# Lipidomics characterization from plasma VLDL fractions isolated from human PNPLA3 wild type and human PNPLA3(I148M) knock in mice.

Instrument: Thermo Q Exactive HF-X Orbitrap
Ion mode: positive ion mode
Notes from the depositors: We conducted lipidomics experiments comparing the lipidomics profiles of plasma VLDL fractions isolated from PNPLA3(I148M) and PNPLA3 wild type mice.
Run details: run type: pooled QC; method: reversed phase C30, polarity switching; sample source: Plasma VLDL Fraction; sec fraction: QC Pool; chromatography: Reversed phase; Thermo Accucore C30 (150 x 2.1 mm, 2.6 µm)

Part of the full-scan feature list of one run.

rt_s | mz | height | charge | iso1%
1263 | 310.2349 | 6.0e5 | - | -
1263 | 362.1508 | 5.8e5 | - | -
1263 | 215.1253 | 5.5e5 | - | -
1263 | 839.7108 | 5.2e5 | - | -
1263 | 350.2662 | 4.9e5 | - | -
1263 | 231.0932 | 3.7e5 | - | -
1263 | 941.9726 | 3.5e5 | - | -
1263 | 255.0748 | 3.4e5 | - | -
1264 | 954.7611 | 9.3e5 | 1 | 81
1264 | 573.5723 | 8.5e5 | 1 | 52
1264 | 773.7864 | 7.7e5 | - | -
1264 | 786.6856 | 6.1e5 | - | -
1264 | 761.6713 | 5.2e5 | - | -
1264 | 709.6137 | 5.1e5 | - | -
1264 | 1021.0993 | 4.5e5 | - | -
1264 | 271.2264 | 3.4e5 | - | -
1264 | 678.6640 | 3.3e5 | - | -
1264 | 750.7521 | 3.1e5 | - | -
1264 | 659.6029 | 2.9e5 | - | -
1264 | 945.7308 | 5.0e5 | - | -
1264 | 231.1953 | 4.9e5 | - | -
1265 | 205.1294 | 8.5e5 | - | -
1265 | 1021.8492 | 5.6e5 | 1 | 62
1265 | 299.1097 | 5.1e5 | - | -
1265 | 622.6029 | 4.0e5 | - | -
1265 | 732.7245 | 3.6e5 | - | -
1265 | 309.1303 | 3.4e5 | - | -
1265 | 650.6330 | 3.3e5 | - | -
1265 | 512.3008 | 3.1e5 | - | -
1266 | 224.6914 | 6.8e5 | - | -
1266 | 919.7159 | 5.9e5 | - | -
1266 | 928.8142 | 5.8e5 | - | -
1266 | 965.0364 | 5.7e5 | - | -
1266 | 941.8296 | 5.1e5 | - | -
1266 | 1012.0149 | 3.8e5 | - | -
1266 | 223.1175 | 2.8e5 | - | -
1267 | 255.1564 | 6.3e5 | - | -
1267 | 733.7234 | 5.5e5 | - | -
1267 | 224.9424 | 5.0e5 | - | -
1267 | 994.0707 | 5.0e5 | - | -
1267 | 725.6878 | 3.8e5 | - | -
1267 | 652.6420 | 3.7e5 | - | -
1267 | 681.5957 | 2.9e5 | - | -
1268 | 537.5060 | 6.0e5 | - | -
1269 | 204.0979 | 9.5e5 | - | -
1269 | 646.6692 | 9.5e5 | - | -
1269 | 937.0054 | 8.0e5 | - | -
1269 | 364.3419 | 5.8e5 | - | -
1269 | 281.1219 | 5.3e5 | - | -
1270 | 658.5964 | 9.1e5 | - | -
1270 | 303.1798 | 8.1e5 | - | -
1270 | 593.5680 | 7.9e5 | - | -
1270 | 645.6312 | 5.9e5 | - | -
1270 | 277.2383 | 5.6e5 | - | -
1270 | 483.4086 | 5.4e5 | - | -
1271 | 452.3942 | 1.1e6 | - | -
1271 | 384.3257 | 9.8e5 | - | -
1271 | 267.1811 | 7.3e5 | - | -
1271 | 221.1394 | 6.3e5 | - | -
1271 | 253.1404 | 5.6e5 | - | -
1271 | 270.2426 | 4.9e5 | - | -
1271 | 423.3447 | 1.1e6 | - | -
1271 | 921.8145 | 9.5e5 | - | -
1271 | 439.3823 | 7.3e5 | - | -
1271 | 323.2982 | 6.8e5 | - | -
1271 | 301.4870 | 6.6e5 | - | -
1271 | 282.2789 | 6.4e5 | - | -
1272 | 268.1096 | 9.4e5 | - | -
1272 | 377.3258 | 8.4e5 | - | -
1272 | 746.7582 | 7.7e5 | - | -
1272 | 331.1722 | 7.5e5 | - | -
1272 | 331.1122 | 6.0e5 | - | -
1273 | 700.6061 | 1.0e6 | - | -
1273 | 306.2715 | 7.4e5 | - | -
1273 | 246.1011 | 6.3e5 | - | -
1274 | 225.4462 | 1.2e6 | - | -
1274 | 592.5669 | 9.0e5 | - | -
1274 | 237.1706 | 8.8e5 | - | -
1274 | 281.1354 | 8.3e5 | - | -
1274 | 263.1248 | 6.8e5 | - | -
1275 | 956.8277 | 9.8e5 | - | -
1275 | 1032.9027 | 9.6e5 | - | -
1275 | 304.2490 | 8.8e5 | - | -
1276 | 1736.4956 | 1.1e6 | 1 | 145
1277 | 663.6406 | 8.9e5 | - | -
1277 | 1705.5255 | 1.2e6 | 1 | 143
1277 | 212.4387 | 8.4e5 | - | -
1277 | 964.9109 | 8.0e5 | - | -
1277 | 717.6140 | 6.8e5 | - | -
1277 | 251.1859 | 6.7e5 | - | -
1277 | 634.6327 | 6.1e5 | - | -
1278 | 212.1937 | 1.1e6 | - | -
1278 | 212.1879 | 1.1e6 | - | -
1278 | 212.4445 | 5.1e5 | - | -
1278 | 207.1601 | 4.6e5 | - | -
1279 | 620.6181 | 1.1e6 | - | -
1279 | 752.5208 | 7.2e5 | - | -
1279 | 962.8193 | 5.8e5 | - | -
1279 | 243.1089 | 5.2e5 | - | -
1279 | 284.2945 | 3.8e5 | - | -
1281 | 261.1095 | 8.2e5 | - | -
1281 | 355.2815 | 6.5e5 | - | -
1281 | 512.4160 | 5.7e5 | - | -
1281 | 872.7703 | 5.1e5 | - | -
1281 | 339.0512 | 4.3e5 | - | -
1281 | 233.0786 | 4.1e5 | - | -
1281 | 281.1219 | 4.1e5 | - | -
1281 | 294.1550 | 2.7e5 | - | -
1282 | 618.6377 | 9.6e5 | - | -
1282 | 907.7631 | 8.7e5 | - | -
1282 | 921.7314 | 4.8e5 | - | -
1282 | 443.1828 | 3.8e5 | - | -
1282 | 226.0991 | 3.1e5 | - | -
1282 | 851.6798 | 2.7e5 | - | -
1283 | 881.9469 | 4.8e5 | - | -
1283 | 645.6312 | 4.4e5 | - | -
1283 | 706.6966 | 3.9e5 | - | -
1283 | 333.1879 | 3.7e5 | - | -
1284 | 367.3359 | 7.2e5 | - | -
1284 | 385.3466 | 5.9e5 | - | -
1284 | 761.7542 | 5.4e5 | - | -
1284 | 732.7235 | 5.0e5 | - | -
1284 | 726.6118 | 4.1e5 | - | -
1284 | 215.1254 | 3.9e5 | - | -
1284 | 594.5719 | 3.8e5 | - | -
1284 | 546.2852 | 3.8e5 | - | -
1284 | 276.1190 | 3.5e5 | - | -
1284 | 393.3330 | 3.5e5 | - | -
1284 | 722.6558 | 3.1e5 | - | -
1284 | 734.7270 | 3.0e5 | - | -
1284 | 269.1720 | 2.5e5 | - | -
1284 | 886.7859 | 1.2e6 | 1 | 57
1284 | 867.7418 | 1.1e6 | 1 | 61
1284 | 688.6382 | 7.1e5 | - | -
1284 | 1007.8634 | 6.0e5 | - | -
1284 | 933.8245 | 5.6e5 | - | -
1284 | 275.1228 | 5.2e5 | - | -
1284 | 643.6502 | 4.4e5 | - | -
1284 | 989.8616 | 4.1e5 | - | -
1284 | 215.0790 | 4.1e5 | - | -
1284 | 209.1535 | 3.3e5 | - | -
1284 | 481.4437 | 3.2e5 | - | -
1284 | 743.6778 | 3.1e5 | - | -
1285 | 1021.8556 | 4.8e5 | - | -
1285 | 957.7852 | 4.0e5 | - | -
1285 | 365.1358 | 3.4e5 | - | -
1285 | 596.5800 | 3.3e5 | - | -
1285 | 791.6890 | 3.1e5 | - | -
1285 | 584.4731 | 2.8e5 | - | -
1286 | 955.7734 | 5.9e5 | 1 | 60
1286 | 766.7181 | 3.5e5 | - | -
1286 | 231.1451 | 3.1e5 | - | -
1286 | 282.1174 | 2.7e5 | - | -
1286 | 699.7124 | 2.6e5 | - | -
1287 | 760.6668 | 1.1e6 | - | -
1287 | 413.2660 | 5.1e5 | - | -
1288 | 310.2350 | 6.8e5 | - | -
1288 | 1003.8498 | 5.0e5 | - | -
1288 | 841.7258 | 4.3e5 | - | -
1288 | 680.5779 | 4.1e5 | - | -
1288 | 213.1097 | 3.9e5 | - | -
1288 | 201.1597 | 3.3e5 | - | -
1288 | 619.6408 | 3.0e5 | - | -
1288 | 939.8200 | 3.0e5 | - | -
1288 | 235.1301 | 2.8e5 | - | -
1288 | 542.4263 | 2.4e5 | - | -
1289 | 759.2229 | 3.8e5 | - | -
1289 | 290.2337 | 3.0e5 | - | -
1289 | 705.5904 | 2.9e5 | - | -
1289 | 229.1658 | 2.6e5 | - | -
1290 | 893.7577 | 1.1e6 | 1 | 66
1290 | 960.8428 | 6.4e5 | - | -
1290 | 979.8513 | 5.8e5 | - | -
1290 | 959.8418 | 5.4e5 | - | -
1290 | 929.7583 | 5.0e5 | - | -
1290 | 799.6504 | 5.0e5 | - | -
1290 | 1002.8488 | 4.9e5 | - | -
1290 | 350.2663 | 4.6e5 | - | -
1290 | 246.1012 | 4.2e5 | - | -
1290 | 678.6645 | 4.0e5 | - | -
1290 | 860.7658 | 3.2e5 | - | -
1290 | 679.5750 | 9.9e5 | - | -
1290 | 250.1775 | 9.9e5 | - | -
1290 | 285.1307 | 9.5e5 | - | -
1290 | 722.5892 | 6.7e5 | - | -
1290 | 759.6731 | 6.1e5 | - | -
1290 | 802.8213 | 5.4e5 | - | -
1290 | 770.6916 | 5.0e5 | - | -
1290 | 739.5725 | 4.6e5 | - | -
1290 | 1028.0105 | 4.2e5 | - | -
1290 | 299.1097 | 4.0e5 | - | -
1290 | 970.0010 | 3.9e5 | - | -
1290 | 725.6883 | 3.8e5 | - | -
1290 | 758.7943 | 3.7e5 | - | -
1290 | 995.8402 | 3.7e5 | - | -
1290 | 815.7125 | 3.7e5 | - | -
1290 | 300.2015 | 3.6e5 | - | -
1290 | 1084.0720 | 3.6e5 | - | -
1290 | 730.6605 | 3.4e5 | - | -
1290 | 266.1726 | 3.1e5 | - | -
